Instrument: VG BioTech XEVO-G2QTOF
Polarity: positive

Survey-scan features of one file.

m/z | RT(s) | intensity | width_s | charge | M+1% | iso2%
541.265 | 358 | 1.5e2 | 6 | - | - | -
147.931 | 358 | 1.4e2 | 6 | - | - | -
611.179 | 359 | 3.1e2 | 5 | - | - | -
566.199 | 359 | 1.1e2 | 6 | - | - | -
171.148 | 360 | 1.6e2 | 8 | - | - | -
251.146 | 360 | 1.2e2 | 5 | - | - | -
397.348 | 362 | 5.0e2 | 5 | - | - | -
523.216 | 362 | 4.6e2 | 4 | - | - | -
610.160 | 362 | 2.8e2 | 5 | - | - | -
453.272 | 362 | 2.2e2 | 9 | - | - | -
648.187 | 362 | 1.2e2 | 6 | - | - | -
645.410 | 363 | 4.8e2 | 5 | - | - | -
646.406 | 363 | 3.4e2 | 7 | - | - | -
674.231 | 363 | 1.6e2 | 4 | - | - | -
169.975 | 363 | 1.6e2 | 13 | - | - | -
558.242 | 363 | 1.6e2 | 3 | - | - | -
565.153 | 363 | 5.2e2 | 5 | - | - | -
634.315 | 363 | 3.1e2 | 5 | - | - | -
231.053 | 363 | 2.2e2 | 5 | - | - | -
984.285 | 364 | 1.6e2 | 3 | - | - | -
127.037 | 364 | 2.3e2 | 7 | - | - | -
640.215 | 364 | 1.7e2 | 4 | - | - | -
442.305 | 364 | 1.5e2 | 3 | - | - | -
184.988 | 364 | 1.3e2 | 6 | - | - | -
630.277 | 365 | 3.1e2 | 7 | - | - | -
526.221 | 365 | 2.2e2 | 5 | - | - | -
547.205 | 365 | 2.0e2 | 3 | - | - | -
563.173 | 365 | 2.0e2 | 3 | - | - | -
673.252 | 365 | 1.5e2 | 5 | - | - | -
128.949 | 365 | 1.1e2 | 15 | - | - | -
525.228 | 365 | 3.2e2 | 5 | - | - | -
231.058 | 365 | 1.3e2 | 3 | - | - | -
616.278 | 366 | 2.5e2 | 4 | - | - | -
661.147 | 366 | 1.7e2 | 3 | - | - | -
171.136 | 366 | 1.4e2 | 4 | - | - | -
600.279 | 366 | 1.2e2 | 3 | - | - | -
449.110 | 366 | 2.2e2 | 4 | - | - | -
1083.195 | 366 | 2.1e2 | 4 | - | - | -
595.173 | 366 | 1.4e2 | 3 | - | - | -
645.277 | 366 | 1.2e2 | 2 | - | - | -
